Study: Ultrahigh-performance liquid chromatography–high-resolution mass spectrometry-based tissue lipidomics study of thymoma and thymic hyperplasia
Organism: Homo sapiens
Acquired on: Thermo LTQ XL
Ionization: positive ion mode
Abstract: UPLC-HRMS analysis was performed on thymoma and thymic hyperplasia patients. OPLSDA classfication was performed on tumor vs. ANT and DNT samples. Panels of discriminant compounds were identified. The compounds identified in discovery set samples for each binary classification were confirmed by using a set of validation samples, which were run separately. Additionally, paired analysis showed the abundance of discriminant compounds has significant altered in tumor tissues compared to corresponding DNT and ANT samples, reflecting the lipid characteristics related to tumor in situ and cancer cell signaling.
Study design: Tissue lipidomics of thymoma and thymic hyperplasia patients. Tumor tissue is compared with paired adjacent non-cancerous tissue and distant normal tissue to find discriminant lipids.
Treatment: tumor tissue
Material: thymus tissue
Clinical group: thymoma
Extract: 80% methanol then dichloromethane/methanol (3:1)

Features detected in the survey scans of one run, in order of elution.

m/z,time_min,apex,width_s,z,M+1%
218.138,0.75,2.0e4,10,-,-
708.485,0.75,1.8e4,4,-,-
729.415,0.75,1.7e4,4,-,-
232.154,0.75,1.7e4,9,-,-
175.001,0.77,1.3e5,7,-,-
638.327,0.77,1.3e5,5,1,30
163.115,0.77,6.2e4,8,-,-
113.090,0.77,4.6e4,5,-,-
620.433,0.77,4.4e4,4,-,-
659.255,0.77,3.2e4,4,-,-
435.155,0.77,2.9e4,4,-,-
376.320,0.77,2.7e4,4,-,-
621.300,0.77,2.2e4,4,-,-
397.199,0.77,1.7e4,5,-,-
269.248,0.77,1.6e4,4,-,-
248.149,0.77,1.5e4,5,-,-
341.315,0.78,1.6e5,4,-,-
597.337,0.78,1.2e5,5,1,28
317.114,0.78,1.0e5,4,-,-
476.275,0.78,1.0e5,4,-,-
576.407,0.78,7.4e4,5,1,34
641.363,0.78,6.1e4,4,1,26
258.279,0.78,6.0e4,4,-,-
343.331,0.78,5.9e4,5,-,-
546.280,0.78,5.1e4,5,-,-
407.336,0.78,4.2e4,4,-,-
314.341,0.78,4.1e4,4,-,-
493.311,0.78,3.5e4,5,-,-
318.240,0.78,2.8e4,4,-,-
286.274,0.78,2.5e4,4,-,-
328.356,0.78,2.1e4,4,-,-
522.279,0.78,2.0e4,4,-,-
319.274,0.78,2.0e4,6,-,-
468.307,0.80,1.5e5,4,1,20
548.272,0.80,1.0e5,4,-,-
372.309,0.80,7.4e4,4,-,-
392.314,0.80,2.6e4,4,-,-
449.285,0.80,2.2e4,4,-,-
405.259,0.80,1.9e4,5,-,-
404.213,0.80,1.7e4,8,-,-
1069.621,0.81,1.4e5,4,1,74
566.319,0.81,1.1e5,4,1,58
377.208,0.81,1.1e5,4,-,-
1051.574,0.81,8.8e4,4,1,56
448.340,0.81,4.8e4,5,-,-
678.475,0.81,2.9e4,5,-,-
578.201,0.81,2.5e4,6,-,-
1066.540,0.81,2.2e4,4,-,-
1083.577,0.81,2.2e4,4,-,-
461.285,0.81,2.1e4,4,-,-
532.276,0.81,1.6e4,5,-,-
196.747,0.83,6.2e4,4,-,-
1087.667,0.83,5.5e4,4,-,-
1025.557,0.83,4.4e4,4,-,-
699.405,0.83,3.8e4,4,-,-
502.357,0.83,3.7e4,6,-,-
502.217,0.83,3.4e4,6,-,-
136.086,0.83,2.4e4,5,-,-
528.160,0.84,1.6e5,5,1,29
452.276,0.84,1.4e5,6,1,22
442.351,0.84,7.5e4,5,-,-
1041.530,0.84,7.1e4,5,1,75
611.352,0.84,6.7e4,4,1,34
590.424,0.84,6.5e4,4,1,29
1063.670,0.84,5.7e4,4,1,55
634.449,0.84,4.6e4,7,-,-
655.378,0.84,3.9e4,4,-,-
361.273,0.84,3.6e4,7,-,-
484.278,0.84,3.3e4,5,-,-
953.559,0.84,2.3e4,4,-,-
516.306,0.84,2.1e4,4,-,-
324.289,0.84,1.5e4,4,-,-
288.199,0.86,8.3e4,5,-,-
1071.636,0.86,8.0e4,6,1,59
418.388,0.86,7.6e4,4,-,-
284.331,0.86,6.0e4,5,-,-
125.574,0.86,5.9e4,7,-,-
342.372,0.86,5.0e4,4,-,-
544.373,0.86,4.6e4,6,-,-
424.340,0.86,4.6e4,7,1,28
1053.593,0.86,4.3e4,5,1,59
995.607,0.86,4.3e4,5,1,46
398.325,0.86,3.4e4,9,-,-
526.326,0.86,3.0e4,6,-,-
485.283,0.86,3.0e4,5,-,-
125.825,0.86,1.6e4,6,-,-
1047.635,0.87,1.5e5,6,1,50
196.751,0.87,5.6e4,8,-,-
523.301,0.87,5.5e4,5,-,-
528.323,0.87,4.0e4,9,-,-
503.319,0.87,3.2e4,7,-,-
479.275,0.87,2.6e4,4,-,-
1039.667,0.87,2.4e4,7,1,67
468.367,0.87,2.3e4,6,-,-
529.297,0.87,1.8e4,5,-,-
574.312,0.87,1.8e4,8,-,-
400.377,0.89,1.6e5,4,1,18
516.246,0.89,7.6e4,6,1,37
955.574,0.89,7.3e4,4,1,49
482.323,0.89,6.8e4,5,-,-
502.226,0.89,3.9e4,7,-,-
198.636,0.89,3.3e4,13,-,-
407.325,0.89,3.1e4,5,-,-
108.844,0.89,2.8e4,3,-,-
688.517,0.89,2.5e4,5,-,-
1065.679,0.89,2.2e4,4,-,-
444.404,0.89,1.9e4,5,-,-
566.261,0.90,7.6e4,7,1,27
1055.606,0.90,6.2e4,5,1,57
548.298,0.90,5.2e4,5,-,-
584.308,0.90,4.8e4,4,1,38
328.320,0.90,3.8e4,4,-,-
634.371,0.90,3.8e4,7,-,-
458.346,0.90,3.5e4,4,-,-
644.491,0.90,3.1e4,7,-,-
550.287,0.90,2.9e4,5,-,-
665.419,0.90,2.8e4,5,-,-
550.444,0.90,2.7e4,5,-,-
523.244,0.90,2.4e4,4,-,-
709.447,0.90,2.0e4,4,-,-
311.294,0.90,2.0e4,4,-,-
440.382,0.90,1.9e4,4,-,-
997.622,0.92,1.6e5,5,1,63
556.439,0.92,7.9e4,5,-,-
600.465,0.92,6.7e4,4,1,27
674.459,0.92,6.4e4,5,1,41
973.621,0.92,5.4e4,4,-,-
286.310,0.92,4.8e4,4,-,-
542.261,0.92,4.3e4,6,-,-
695.389,0.92,4.2e4,3,-,-
1073.651,0.92,4.1e4,6,1,64
429.342,0.92,4.1e4,4,-,-
621.394,0.92,3.8e4,6,-,-
508.337,0.92,2.6e4,5,-,-
466.292,0.92,2.1e4,4,-,-
414.319,0.92,1.6e4,4,-,-
426.356,0.93,1.7e5,5,1,24
1023.637,0.93,1.5e5,5,1,54
1007.605,0.93,1.1e5,7,1,40
512.413,0.93,7.1e4,6,1,32
533.341,0.93,6.4e4,5,-,-
1049.652,0.93,5.8e4,6,1,73
577.368,0.93,5.2e4,4,1,32
478.323,0.93,3.7e4,7,-,-
610.324,0.93,2.6e4,4,-,-
405.357,0.93,2.4e4,5,-,-
496.411,0.93,2.3e4,4,-,-
367.294,0.93,1.9e4,5,-,-
184.069,0.93,1.8e4,11,-,-
368.351,0.93,1.5e4,4,-,-
444.367,0.94,1.7e5,5,1,16
568.277,0.94,1.2e5,5,1,26
1057.621,0.94,1.1e5,4,1,62
552.303,0.94,5.1e4,4,-,-
546.317,0.94,4.8e4,4,-,-
1067.698,0.94,2.6e4,4,-,-
452.371,0.94,2.6e4,6,-,-
242.284,0.94,1.9e4,4,-,-
273.663,0.94,1.7e4,5,-,-
991.669,0.96,1.7e5,5,1,39
1017.684,0.96,1.4e5,4,1,61
278.247,0.96,1.1e5,6,1,16
468.389,0.96,9.6e4,7,1,17
441.331,0.96,8.9e4,5,1,19
489.317,0.96,5.9e4,5,-,-
497.322,0.96,4.6e4,6,-,-
124.086,0.96,3.2e4,7,-,-
614.481,0.96,2.8e4,5,-,-
326.305,0.96,2.3e4,7,-,-
635.410,0.96,2.3e4,4,-,-
132.582,0.96,2.1e4,5,-,-
658.507,0.96,1.9e4,6,-,-
983.606,0.97,1.1e5,4,1,43
196.753,0.97,4.6e4,7,-,-
1043.698,0.97,4.2e4,5,1,66
445.291,0.97,3.7e4,5,-,-
355.331,0.97,3.7e4,6,-,-
311.305,0.97,3.7e4,6,-,-
591.384,0.97,3.4e4,5,-,-
295.274,0.97,2.7e4,5,-,-
512.309,0.97,2.4e4,5,-,-
523.345,0.97,2.3e4,4,-,-
481.291,0.97,2.2e4,5,-,-
130.590,0.97,1.8e4,4,-,-
504.337,0.97,1.5e4,12,-,-
981.588,0.99,1.1e5,14,1,59
933.589,0.99,8.3e4,5,1,40
424.362,0.99,7.6e4,5,-,-
440.347,0.99,5.3e4,6,1,32
526.429,0.99,4.8e4,5,1,37
570.454,0.99,4.2e4,6,1,42
198.641,0.99,3.7e4,9,-,-
496.393,0.99,3.5e4,8,-,-
957.591,0.99,3.4e4,5,1,42
496.290,0.99,3.2e4,5,-,-
949.621,0.99,3.1e4,5,-,-
530.280,0.99,2.5e4,5,-,-
522.395,0.99,2.3e4,5,-,-
343.295,0.99,2.3e4,4,-,-
401.265,0.99,2.1e4,6,-,-
